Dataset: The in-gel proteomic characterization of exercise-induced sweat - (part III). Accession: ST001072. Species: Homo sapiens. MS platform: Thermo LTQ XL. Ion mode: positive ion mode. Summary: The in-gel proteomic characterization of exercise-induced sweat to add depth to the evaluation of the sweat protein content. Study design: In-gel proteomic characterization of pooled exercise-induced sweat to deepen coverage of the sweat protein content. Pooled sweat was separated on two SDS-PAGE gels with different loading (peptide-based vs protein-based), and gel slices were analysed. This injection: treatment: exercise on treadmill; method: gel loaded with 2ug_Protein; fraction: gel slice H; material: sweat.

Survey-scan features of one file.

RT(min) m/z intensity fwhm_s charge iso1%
45.43 923.982 7.1e4 109 - -
45.43 1127.329 6.3e4 62 - -
45.43 1168.110 6.3e4 56 - -
45.43 1338.384 5.6e4 124 - -
45.43 1038.302 5.3e4 91 - -
45.43 934.086 5.1e4 108 - -
45.43 999.786 5.0e4 69 - -
45.43 798.554 4.7e4 107 - -
45.43 1071.315 3.4e4 55 - -
45.56 928.483 3.4e6 123 - -
45.56 932.481 1.9e5 138 - -
45.56 926.149 1.7e5 154 - -
45.56 927.870 1.5e5 68 - -
45.56 1068.818 1.0e5 152 - -
45.56 1067.351 9.5e4 68 - -
45.56 1031.801 9.5e4 63 - -
45.56 918.473 9.4e4 145 - -
45.56 1067.753 8.2e4 62 - -
45.56 949.821 7.4e4 131 - -
45.56 1069.067 6.6e4 107 - -
45.56 917.642 6.4e4 33 - -
45.56 1067.153 5.7e4 54 - -
45.56 993.522 4.6e4 91 - -
45.56 917.474 4.6e4 106 - -
45.56 968.971 3.9e4 55 - -
45.70 937.318 1.6e5 63 - -
45.70 929.152 6.9e4 91 - -
45.70 904.666 6.9e4 55 - -
45.70 935.311 6.2e4 75 - -
45.70 1129.581 5.2e4 62 - -
45.84 1144.345 1.1e5 146 - -
45.84 920.979 5.7e4 178 - -
45.84 905.268 4.5e4 83 - -
45.84 797.271 4.2e4 55 - -
45.97 949.653 8.1e4 115 - -
45.97 949.988 5.6e4 108 - -
46.08 946.822 3.8e5 67 3 95
46.08 946.488 1.1e5 29 - -
46.08 1135.791 6.8e4 51 1 83
46.08 919.809 4.0e4 99 - -
46.19 1050.150 3.5e5 35 - -
46.19 1044.542 2.4e5 27 - -
46.19 1050.550 2.1e5 75 - -
46.19 1050.351 2.1e5 35 1 16
46.19 946.654 2.1e5 59 3 194
46.19 1044.744 1.8e5 27 - -
46.19 1050.751 1.4e5 28 - -
46.19 1044.944 1.3e5 35 - -
46.19 1050.951 1.1e5 35 - -
46.19 1044.344 9.9e4 42 - -
46.19 926.481 9.3e4 43 - -
46.19 1297.637 6.9e4 130 - -
46.19 1044.146 6.5e4 115 1 101
46.19 1090.559 6.2e4 43 - -
46.19 944.492 5.3e4 227 - -
46.19 929.649 5.0e4 92 - -
46.19 1138.237 4.9e4 62 1 109
46.19 1179.619 4.8e4 69 - -
46.19 875.459 4.7e4 77 - -
46.19 1146.841 3.8e4 44 - -
46.32 1064.353 6.7e5 28 - -
46.32 1064.153 5.9e5 28 1 20
46.32 1064.554 5.3e5 28 - -
46.32 1064.755 3.5e5 28 - -
46.32 1063.952 3.5e5 35 - -
46.32 1063.752 1.4e5 22 - -
46.32 1136.385 9.1e4 100 - -
46.32 1135.986 8.4e4 108 - -
46.32 1037.942 8.2e4 35 - -
46.32 1070.562 6.7e4 36 - -
46.32 793.127 6.4e4 130 - -
46.32 1201.121 6.2e4 83 2 153
46.32 936.822 6.0e4 50 - -
46.32 928.051 5.7e4 78 - -
46.32 1220.944 5.0e4 100 - -
46.32 1038.549 3.9e4 122 - -
46.32 1034.540 3.8e4 122 - -
46.32 1061.554 3.6e4 67 - -
46.43 1136.186 1.2e5 100 - -
46.43 1136.586 8.1e4 116 - -
46.43 1034.009 5.4e4 83 - -
46.43 1000.749 5.0e4 67 - -
46.43 1147.094 4.9e4 75 - -
46.43 1061.350 4.6e4 70 - -
46.55 1060.751 5.8e4 70 - -
46.55 845.441 4.2e4 99 - -
46.55 933.482 4.0e4 85 - -
46.55 715.435 3.7e4 108 - -
46.67 947.488 1.7e5 83 - -
46.67 1118.578 1.4e5 116 1 23
46.67 1118.379 1.3e5 46 - -
46.67 937.289 1.0e5 105 - -
46.67 1060.551 8.8e4 37 - -
46.67 1060.950 6.3e4 108 - -
46.67 911.273 4.4e4 64 - -
46.67 921.317 4.2e4 52 - -
46.67 1135.083 3.6e4 137 - -
46.80 877.663 5.3e4 62 - -
46.80 1136.987 5.2e4 52 - -
46.80 887.456 4.6e4 95 - -
46.80 961.095 4.5e4 71 - -
46.80 943.691 3.8e4 69 - -
46.80 1122.176 3.7e4 52 - -
46.80 958.496 3.5e4 64 - -
46.80 1296.634 3.5e4 128 - -
46.94 1047.151 5.2e5 33 - -
46.94 1047.352 4.0e5 40 - -
46.94 1046.950 4.0e5 56 1 19
46.94 1041.545 2.9e5 33 - -
46.94 1041.344 2.5e5 40 - -
46.94 1041.745 2.4e5 25 - -
46.94 1041.144 1.9e5 25 1 39
46.94 1041.946 1.5e5 33 - -
46.94 1047.751 1.5e5 64 - -
46.94 1046.550 1.3e5 25 - -
46.94 1043.947 5.5e4 33 - -
47.09 917.804 5.4e4 105 - -
47.09 1038.141 3.5e4 112 - -
47.22 792.841 4.6e4 55 - -
47.22 934.976 3.6e4 56 - -
47.22 957.893 3.4e4 40 - -
47.49 946.488 3.9e4 111 - -
47.62 883.141 2.3e5 31 - -
47.62 883.474 1.6e5 38 - -
47.62 920.807 5.1e4 46 - -
47.62 1101.058 4.5e4 63 - -
47.73 1047.549 1.8e5 72 - -
47.73 894.931 7.3e4 46 2 85
48.12 1151.296 4.3e4 41 - -
48.12 1151.497 3.6e4 73 - -
48.26 1106.078 2.3e5 33 2 147
48.26 1108.082 5.2e4 55 - -
48.26 1118.175 4.9e4 26 - -
48.26 1151.696 4.0e4 50 - -
49.88 1028.873 4.6e4 34 - -
50.03 926.148 6.0e4 34 3 152
51.00 961.006 4.5e4 24 2 112
51.27 921.487 4.3e4 34 - -
51.42 1149.209 5.8e4 26 - -
51.42 1149.543 4.5e4 34 - -
51.70 1073.448 4.7e4 25 2 115
51.70 429.087 4.5e4 789 - -
51.98 359.028 4.2e4 713 - -
55.86 353.247 6.9e4 33 1 25
55.86 424.305 4.3e4 23 1 25
55.86 371.257 3.5e4 27 1 19
55.86 429.260 3.4e4 41 1 25
57.15 355.069 8.5e4 727 - -
58.31 391.283 4.3e4 39 - -
58.31 371.257 3.5e4 30 - -
58.66 415.211 7.1e6 22 1 27
58.66 432.237 1.5e6 22 - -
59.46 683.431 8.1e4 25 1 39
59.46 727.457 4.8e4 25 1 41
60.03 352.339 4.7e4 42 1 19
60.44 371.101 4.2e4 32 - -
60.98 1113.180 5.9e5 33 1 4
60.98 1112.980 5.1e5 33 1 10
60.98 1112.780 4.7e5 33 1 28
60.98 1113.380 3.5e5 33 1 4
60.98 1112.580 3.0e5 33 1 78
60.98 927.484 2.7e5 33 3 118
60.98 927.317 1.7e5 25 3 202
60.98 1116.378 1.4e5 33 1 14
60.98 1115.978 1.1e5 33 1 46
60.98 1390.722 1.1e5 33 2 106
60.98 1116.178 9.7e4 33 1 34
60.98 1112.379 9.0e4 33 - -
60.98 1116.578 8.3e4 33 1 53
60.98 1115.778 7.0e4 33 1 88
60.98 930.149 6.4e4 33 3 96
60.98 1390.472 6.3e4 33 2 245
60.98 927.150 5.4e4 33 - -
60.98 1394.972 4.9e4 33 1 21
60.98 924.815 4.4e4 33 3 102
60.98 1110.176 4.3e4 33 - -
60.98 924.646 4.0e4 33 3 97
60.98 929.983 3.8e4 25 3 210
60.98 1120.770 3.7e4 41 - -
